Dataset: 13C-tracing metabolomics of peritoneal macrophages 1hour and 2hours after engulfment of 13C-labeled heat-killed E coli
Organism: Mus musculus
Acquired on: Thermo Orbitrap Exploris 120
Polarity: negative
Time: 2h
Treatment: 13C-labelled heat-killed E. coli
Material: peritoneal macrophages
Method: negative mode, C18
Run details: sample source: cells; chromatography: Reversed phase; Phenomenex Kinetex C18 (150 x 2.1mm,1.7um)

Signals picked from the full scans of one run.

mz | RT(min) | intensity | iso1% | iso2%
686.471 | 2.79 | 9.2e4 | - | -
650.305 | 2.79 | 7.9e4 | - | -
389.324 | 2.79 | 2.7e5 | - | -
851.581 | 2.79 | 1.9e5 | - | -
844.607 | 2.79 | 1.3e5 | - | -
174.887 | 2.79 | 1.1e5 | - | -
819.595 | 2.79 | 1.1e5 | - | -
753.565 | 2.79 | 1.0e5 | - | -
443.268 | 2.79 | 8.2e4 | - | -
339.327 | 2.79 | 7.4e4 | - | -
571.513 | 2.80 | 5.0e5 | 31 | -
115.921 | 2.80 | 1.6e5 | - | -
649.518 | 2.80 | 1.0e5 | - | -
173.046 | 2.80 | 7.9e4 | - | -
647.466 | 2.80 | 1.2e5 | - | -
592.336 | 2.80 | 8.7e4 | - | -
612.386 | 2.80 | 7.6e4 | - | -
97.328 | 2.81 | 1.4e5 | - | -
877.509 | 2.81 | 1.2e5 | - | -
121.030 | 2.81 | 1.4e5 | - | -
746.562 | 2.81 | 1.1e5 | - | -
751.548 | 2.81 | 1.1e5 | - | -
148.994 | 2.81 | 1.1e5 | - | -
635.544 | 2.82 | 2.2e5 | - | -
341.225 | 2.82 | 1.6e5 | - | -
501.230 | 2.82 | 1.1e5 | - | -
411.288 | 2.82 | 1.1e5 | - | -
536.406 | 2.82 | 9.4e4 | - | -
332.174 | 2.82 | 7.2e4 | - | -
160.937 | 2.82 | 3.0e5 | - | -
68.996 | 2.82 | 1.8e5 | - | -
575.248 | 2.82 | 1.3e5 | - | -
661.376 | 2.82 | 1.2e5 | - | -
365.293 | 2.82 | 1.1e5 | - | -
275.059 | 2.82 | 9.7e4 | - | -
591.333 | 2.82 | 2.4e5 | - | -
580.235 | 2.82 | 1.4e5 | - | -
516.956 | 2.82 | 1.3e5 | - | -
88.004 | 2.82 | 1.2e5 | - | -
765.528 | 2.82 | 1.2e5 | - | -
617.483 | 2.82 | 1.1e5 | - | -
521.219 | 2.82 | 1.0e5 | - | -
83.025 | 2.82 | 8.7e4 | - | -
700.529 | 2.82 | 8.5e4 | - | -
116.933 | 2.83 | 3.5e5 | - | -
91.317 | 2.83 | 2.8e5 | - | -
389.326 | 2.83 | 2.3e5 | - | -
365.289 | 2.83 | 1.7e5 | - | -
91.816 | 2.83 | 1.2e5 | - | -
369.241 | 2.83 | 8.8e4 | - | -
172.843 | 2.83 | 8.6e4 | - | -
365.298 | 2.83 | 7.1e4 | - | -
135.971 | 2.83 | 2.5e5 | - | -
523.341 | 2.83 | 1.5e5 | - | -
128.035 | 2.83 | 1.3e5 | - | -
699.478 | 2.84 | 1.2e5 | - | -
518.953 | 2.84 | 1.3e5 | - | -
180.034 | 2.84 | 1.2e5 | - | -
134.899 | 2.84 | 1.1e5 | - | -
529.297 | 2.84 | 9.9e4 | - | -
457.275 | 2.84 | 8.5e4 | - | -
187.098 | 2.84 | 8.4e4 | - | -
780.570 | 2.84 | 7.7e4 | - | -
127.841 | 2.84 | 7.5e4 | - | -
311.296 | 2.85 | 1.8e5 | - | -
311.981 | 2.85 | 8.6e4 | - | -
365.230 | 2.85 | 8.6e4 | - | -
790.551 | 2.85 | 1.6e5 | - | -
769.535 | 2.85 | 1.5e5 | - | -
393.259 | 2.85 | 1.2e5 | - | -
101.024 | 2.85 | 1.1e5 | - | -
127.341 | 2.86 | 1.3e5 | - | -
682.590 | 2.86 | 1.3e5 | - | -
688.581 | 2.86 | 1.1e5 | - | -
819.595 | 2.86 | 1.0e5 | - | -
738.540 | 2.86 | 9.6e4 | - | -
185.075 | 2.86 | 9.5e4 | - | -
701.512 | 2.86 | 7.0e4 | - | -
158.912 | 2.86 | 1.6e5 | - | -
681.552 | 2.86 | 1.5e5 | - | -
389.296 | 2.86 | 1.4e5 | - | -
489.265 | 2.86 | 1.1e5 | - | -
513.303 | 2.86 | 9.7e4 | - | -
256.236 | 2.86 | 9.4e4 | - | -
91.317 | 2.87 | 2.8e5 | - | -
670.300 | 2.87 | 1.8e5 | - | -
327.180 | 2.87 | 9.3e4 | - | -
581.401 | 2.87 | 8.2e4 | - | -
545.238 | 2.87 | 2.9e5 | - | -
539.391 | 2.87 | 1.3e5 | - | -
455.268 | 2.87 | 7.5e4 | - | -
365.250 | 2.88 | 6.5e5 | - | -
80.002 | 2.88 | 1.4e5 | - | -
821.428 | 2.88 | 1.4e5 | - | -
112.999 | 2.88 | 1.2e5 | - | -
816.576 | 2.88 | 1.1e5 | - | -
701.540 | 2.88 | 6.8e4 | - | -
287.994 | 2.88 | 1.4e5 | - | -
673.965 | 2.88 | 1.1e5 | - | -
845.632 | 2.88 | 1.1e5 | - | -
255.088 | 2.88 | 8.2e4 | - | -
218.852 | 2.88 | 7.0e4 | - | -
737.557 | 2.89 | 3.6e5 | 29 | -
160.937 | 2.89 | 2.5e5 | - | -
736.553 | 2.89 | 1.7e5 | - | -
735.550 | 2.89 | 1.7e5 | - | -
127.341 | 2.89 | 1.6e5 | - | -
126.905 | 2.89 | 1.5e5 | - | -
753.610 | 2.89 | 1.2e5 | - | -
396.296 | 2.89 | 1.1e5 | - | -
80.167 | 2.89 | 9.7e4 | - | -
413.231 | 2.89 | 8.1e4 | - | -
83.058 | 2.89 | 4.0e5 | - | -
847.443 | 2.89 | 3.6e5 | 49 | -
762.568 | 2.89 | 2.0e5 | - | -
298.156 | 2.89 | 1.3e5 | - | -
398.258 | 2.89 | 1.2e5 | - | -
770.570 | 2.89 | 1.2e5 | - | -
178.067 | 2.89 | 1.0e5 | - | -
762.529 | 2.89 | 9.2e4 | - | -
761.564 | 2.90 | 2.6e5 | - | -
394.300 | 2.90 | 2.2e5 | - | -
83.170 | 2.90 | 1.6e5 | - | -
423.252 | 2.90 | 1.0e5 | - | -
82.972 | 2.90 | 9.0e4 | - | -
370.270 | 2.90 | 8.8e4 | - | -
805.477 | 2.90 | 8.1e4 | - | -
564.251 | 2.90 | 8.0e4 | - | -
91.567 | 2.90 | 7.3e4 | - | -
118.933 | 2.90 | 5.3e5 | - | -
661.560 | 2.90 | 3.5e5 | 57 | -
282.283 | 2.90 | 3.0e5 | - | -
499.251 | 2.90 | 2.4e5 | - | -
518.953 | 2.90 | 1.8e5 | - | -
752.537 | 2.90 | 1.6e5 | - | -
174.840 | 2.90 | 1.1e5 | - | -
767.542 | 2.90 | 1.1e5 | - | -
383.257 | 2.90 | 1.1e5 | - | -
547.235 | 2.90 | 1.1e5 | - | -
307.195 | 2.90 | 9.9e4 | - | -
138.896 | 2.90 | 8.3e4 | - | -
484.330 | 2.90 | 8.0e4 | - | -
614.586 | 2.91 | 1.9e5 | - | -
370.242 | 2.91 | 1.5e5 | - | -
180.034 | 2.91 | 1.2e5 | - | -
435.163 | 2.91 | 1.1e5 | - | -
817.578 | 2.91 | 6.8e4 | - | -
602.357 | 2.91 | 1.4e5 | - | -
523.341 | 2.91 | 1.3e5 | - | -
91.816 | 2.91 | 9.5e4 | - | -
132.868 | 2.91 | 2.7e5 | - | -
515.362 | 2.91 | 9.1e4 | - | -
742.539 | 2.91 | 8.5e4 | - | -
351.231 | 2.92 | 1.6e5 | - | -
278.055 | 2.92 | 1.2e5 | - | -
673.463 | 2.92 | 1.0e5 | - | -
240.081 | 2.92 | 9.3e4 | - | -
740.516 | 2.92 | 8.9e4 | - | -
248.582 | 2.92 | 1.7e5 | - | -
338.237 | 2.92 | 1.2e5 | - | -
365.235 | 2.92 | 1.2e5 | - | -
327.180 | 2.92 | 1.2e5 | - | -
411.234 | 2.92 | 1.1e5 | - | -
808.562 | 2.92 | 9.5e4 | - | -
780.569 | 2.92 | 7.4e4 | - | -
753.545 | 2.92 | 7.3e4 | - | -
778.555 | 2.93 | 1.2e5 | - | -
902.522 | 2.93 | 9.9e4 | - | -
192.083 | 2.93 | 7.5e4 | - | -
844.563 | 2.93 | 7.2e4 | - | -
160.937 | 2.93 | 2.3e5 | - | -
389.293 | 2.94 | 2.3e5 | - | -
798.556 | 2.94 | 1.1e5 | - | -
65.014 | 2.94 | 8.3e4 | - | -
277.058 | 2.94 | 7.8e4 | - | -
395.239 | 2.94 | 7.5e4 | - | -
509.337 | 2.94 | 3.9e5 | 25 | -
762.508 | 2.94 | 2.4e5 | 50 | -
746.561 | 2.94 | 1.2e5 | - | -
407.060 | 2.94 | 8.0e4 | - | -
173.046 | 2.94 | 7.9e4 | - | -
681.544 | 2.95 | 1.6e5 | - | -
509.394 | 2.95 | 1.4e5 | - | -
575.248 | 2.95 | 9.7e4 | - | -
819.595 | 2.95 | 9.4e4 | - | -
114.020 | 2.95 | 9.2e4 | - | -
846.579 | 2.95 | 7.4e4 | - | -
395.293 | 2.95 | 3.4e5 | - | -
799.551 | 2.95 | 1.5e5 | - | -
365.239 | 2.95 | 1.4e5 | - | -
88.004 | 2.95 | 1.2e5 | - | -
91.816 | 2.95 | 1.2e5 | - | -
309.174 | 2.95 | 1.2e5 | - | -
837.548 | 2.95 | 1.0e5 | - | -
171.048 | 2.95 | 8.3e4 | - | -
845.631 | 2.95 | 8.3e4 | - | -
103.040 | 2.95 | 7.4e4 | - | -
369.268 | 2.96 | 6.0e5 | - | -
99.926 | 2.96 | 4.2e5 | - | -
160.937 | 2.96 | 2.6e5 | - | -
482.334 | 2.96 | 2.0e5 | - | -
291.066 | 2.96 | 1.1e5 | - | -
572.482 | 2.96 | 8.9e4 | - | -
457.275 | 2.96 | 8.9e4 | - | -
299.045 | 2.96 | 8.6e4 | - | -
127.341 | 2.96 | 1.8e5 | - | -
411.288 | 2.96 | 1.2e5 | - | -
671.298 | 2.96 | 1.1e5 | - | -
647.466 | 2.96 | 1.1e5 | - | -
850.647 | 2.96 | 1.1e5 | - | -
148.994 | 2.96 | 1.1e5 | - | -
418.344 | 2.96 | 7.7e4 | - | -
649.518 | 2.96 | 9.6e4 | - | -
171.832 | 2.96 | 9.4e4 | - | -
353.200 | 2.96 | 6.9e4 | - | -
241.073 | 2.97 | 2.2e5 | - | -
422.150 | 2.97 | 1.4e5 | - | -
573.323 | 2.97 | 1.2e5 | - | -
311.981 | 2.97 | 1.1e5 | - | -
435.164 | 2.97 | 8.2e4 | - | -
700.529 | 2.97 | 7.9e4 | - | -
128.035 | 2.97 | 1.1e5 | - | -
65.015 | 2.97 | 8.9e4 | - | -
97.328 | 2.97 | 8.3e4 | - | -
429.245 | 2.98 | 1.1e5 | - | -
180.034 | 2.98 | 9.7e4 | - | -
91.317 | 2.98 | 2.5e5 | - | -
469.309 | 2.98 | 2.2e5 | - | -
167.837 | 2.98 | 2.0e5 | - | -
501.248 | 2.98 | 1.2e5 | - | -
396.296 | 2.98 | 1.1e5 | - | -
701.513 | 2.98 | 8.5e4 | - | -
836.544 | 2.99 | 1.3e5 | - | -
824.577 | 2.99 | 8.3e4 | - | -
889.581 | 2.99 | 2.1e5 | - | -
565.245 | 2.99 | 1.7e5 | - | -
374.132 | 2.99 | 1.6e5 | - | -
315.254 | 2.99 | 1.3e5 | - | -
538.396 | 2.99 | 1.3e5 | - | -
844.607 | 2.99 | 1.2e5 | - | -
613.560 | 2.99 | 1.1e5 | - | -
117.932 | 2.99 | 1.0e5 | - | -
91.816 | 2.99 | 9.2e4 | - | -
127.841 | 2.99 | 7.4e4 | - | -
291.210 | 3.00 | 6.3e5 | - | -
511.473 | 3.00 | 3.7e5 | 46 | -
138.890 | 3.00 | 3.0e5 | - | -
65.059 | 3.00 | 2.8e5 | - | -
495.318 | 3.00 | 2.7e5 | - | -
601.582 | 3.00 | 1.7e5 | - | -
751.548 | 3.00 | 1.2e5 | - | -
65.170 | 3.00 | 1.0e5 | - | -
229.067 | 3.00 | 9.4e4 | - | -
556.318 | 3.00 | 7.7e4 | - | -
592.336 | 3.00 | 7.4e4 | - | -
699.497 | 3.00 | 6.6e4 | - | -
729.626 | 3.00 | 6.1e5 | 56 | -
417.341 | 3.00 | 4.0e5 | - | -
649.303 | 3.00 | 2.5e5 | 37 | -
313.192 | 3.00 | 2.4e5 | - | -
269.280 | 3.00 | 2.2e5 | - | -
293.207 | 3.00 | 1.7e5 | - | -
732.439 | 3.00 | 1.7e5 | - | -
127.341 | 3.00 | 1.4e5 | - | -
790.551 | 3.00 | 1.3e5 | - | -
789.592 | 3.00 | 1.2e5 | 61 | -
827.582 | 3.00 | 1.1e5 | - | -
561.438 | 3.00 | 1.7e5 | - | -
171.832 | 3.00 | 9.5e4 | - | -
293.175 | 3.00 | 8.8e4 | - | -
581.401 | 3.00 | 7.1e4 | - | -
301.238 | 3.01 | 1.8e5 | - | -
365.233 | 3.01 | 1.0e5 | - | -
313.165 | 3.01 | 8.2e4 | - | -
611.329 | 3.01 | 7.8e4 | - | -
305.216 | 3.01 | 7.1e4 | - | -
420.153 | 3.01 | 2.7e5 | - | -
344.170 | 3.01 | 2.6e5 | - | -
407.060 | 3.01 | 1.5e5 | - | -
418.344 | 3.01 | 1.1e5 | - | -
778.576 | 3.01 | 9.7e4 | - | -
275.049 | 3.01 | 9.6e4 | - | -
752.537 | 3.01 | 8.7e4 | - | -
101.024 | 3.01 | 7.9e4 | - | -
546.240 | 3.01 | 7.2e4 | - | -
681.552 | 3.02 | 2.6e5 | - | -
341.044 | 3.02 | 1.7e5 | - | -
149.995 | 3.02 | 1.5e5 | - | -
573.325 | 3.02 | 1.4e5 | - | -
572.481 | 3.02 | 1.2e5 | - | -
275.059 | 3.02 | 1.0e5 | - | -
144.041 | 3.02 | 1.0e5 | - | -
174.840 | 3.02 | 1.0e5 | - | -
734.436 | 3.02 | 8.6e4 | - | -
160.937 | 3.02 | 2.5e5 | - | -
822.649 | 3.02 | 1.9e5 | - | -
127.341 | 3.02 | 1.8e5 | - | -
823.563 | 3.02 | 1.7e5 | - | -
660.380 | 3.02 | 1.4e5 | - | -
591.342 | 3.02 | 1.4e5 | - | -
798.554 | 3.02 | 1.3e5 | - | -
740.517 | 3.02 | 1.2e5 | - | -
403.325 | 3.02 | 1.1e5 | - | -
445.256 | 3.02 | 1.1e5 | - | -
501.248 | 3.02 | 9.1e4 | - | -
631.365 | 3.02 | 8.6e4 | - | -
493.188 | 3.02 | 8.2e4 | - | -
147.019 | 3.02 | 8.2e4 | - | -
713.426 | 3.02 | 7.4e4 | - | -
808.564 | 3.02 | 7.0e4 | - | -
464.315 | 3.03 | 6.6e5 | - | -
899.602 | 3.03 | 2.3e5 | 51 | -
673.463 | 3.03 | 1.3e5 | - | -
91.816 | 3.03 | 1.1e5 | - | -
349.073 | 3.03 | 1.1e5 | - | -
484.331 | 3.03 | 1.0e5 | - | -
474.388 | 3.03 | 1.0e5 | - | -
513.303 | 3.03 | 1.0e5 | - | -
383.257 | 3.03 | 9.3e4 | - | -
791.402 | 3.03 | 8.5e4 | - | -
185.075 | 3.03 | 8.4e4 | - | -
458.261 | 3.03 | 1.1e5 | - | -
738.540 | 3.03 | 1.1e5 | - | -
465.308 | 3.03 | 9.0e4 | - | -
255.088 | 3.03 | 8.8e4 | - | -
263.950 | 3.04 | 7.6e4 | - | -
377.237 | 3.04 | 3.0e5 | - | -
160.937 | 3.04 | 3.0e5 | - | -
128.035 | 3.04 | 1.5e5 | - | -
160.868 | 3.04 | 1.3e5 | - | -
523.341 | 3.04 | 1.2e5 | - | -
172.843 | 3.04 | 1.2e5 | - | -
538.377 | 3.04 | 1.0e5 | - | -
339.206 | 3.04 | 8.9e4 | - | -
896.588 | 3.04 | 8.6e4 | - | -
168.989 | 3.04 | 8.2e4 | - | -
317.225 | 3.05 | 5.4e5 | 22 | 29
248.973 | 3.05 | 1.7e5 | - | -
126.905 | 3.05 | 1.2e5 | - | -
445.248 | 3.05 | 8.5e4 | - | -
755.642 | 3.05 | 1.5e5 | - | -
341.168 | 3.05 | 1.0e5 | - | -
91.816 | 3.05 | 9.8e4 | - | -
611.329 | 3.05 | 8.9e4 | - | -
521.334 | 3.05 | 8.8e4 | - | -
365.251 | 3.06 | 6.2e5 | - | -
369.268 | 3.06 | 5.8e5 | - | -
365.252 | 3.06 | 5.4e5 | - | -
157.863 | 3.06 | 2.5e5 | - | -
127.341 | 3.06 | 1.4e5 | - | -
575.248 | 3.06 | 1.2e5 | - | -
529.297 | 3.06 | 7.5e4 | - | -
699.479 | 3.06 | 7.3e4 | - | -
91.317 | 3.06 | 2.6e5 | - | -
465.318 | 3.06 | 1.7e5 | - | -
746.561 | 3.06 | 1.2e5 | - | -
88.004 | 3.06 | 1.1e5 | - | -
673.481 | 3.06 | 1.0e5 | - | -
819.594 | 3.06 | 9.7e4 | - | -
721.502 | 3.06 | 8.7e4 | - | -
587.324 | 3.06 | 8.5e4 | - | -
144.923 | 3.06 | 8.4e4 | - | -
75.506 | 3.06 | 7.1e4 | - | -
202.970 | 3.07 | 1.6e5 | - | -
94.981 | 3.07 | 1.1e5 | - | -
481.313 | 3.07 | 1.1e5 | - | -
700.530 | 3.07 | 9.2e4 | - | -
375.287 | 3.07 | 9.1e4 | - | -
108.902 | 3.07 | 9.1e4 | - | -
514.358 | 3.07 | 3.9e5 | 24 | -
151.874 | 3.07 | 1.5e5 | - | -
160.911 | 3.07 | 1.5e5 | - | -
365.293 | 3.07 | 1.0e5 | - | -
835.533 | 3.07 | 7.6e4 | - | -
160.937 | 3.08 | 2.6e5 | - | -
822.579 | 3.08 | 2.1e5 | - | -
147.959 | 3.08 | 1.2e5 | - | -
378.294 | 3.08 | 1.1e5 | - | -
798.555 | 3.08 | 9.3e4 | - | -
75.395 | 3.08 | 6.9e4 | - | -
147.019 | 3.08 | 1.3e5 | - | -
591.342 | 3.08 | 1.1e5 | - | -
580.360 | 3.08 | 1.1e5 | - | -
229.067 | 3.08 | 8.1e4 | - | -
199.007 | 3.08 | 7.3e4 | - | -
547.235 | 3.09 | 1.5e5 | - | -
470.261 | 3.09 | 1.3e5 | - | -
187.098 | 3.09 | 1.0e5 | - | -
381.240 | 3.09 | 8.2e4 | - | -
116.934 | 3.09 | 8.2e4 | - | -
141.936 | 3.09 | 8.0e4 | - | -
799.550 | 3.09 | 1.9e5 | 54 | -
447.236 | 3.09 | 1.1e5 | - | -
565.245 | 3.09 | 1.1e5 | - | -
481.115 | 3.09 | 1.1e5 | - | -
761.515 | 3.09 | 9.7e4 | - | -
91.816 | 3.09 | 8.6e4 | - | -
353.200 | 3.09 | 8.0e4 | - | -
518.953 | 3.09 | 7.8e4 | - | -
439.284 | 3.09 | 7.1e4 | - | -
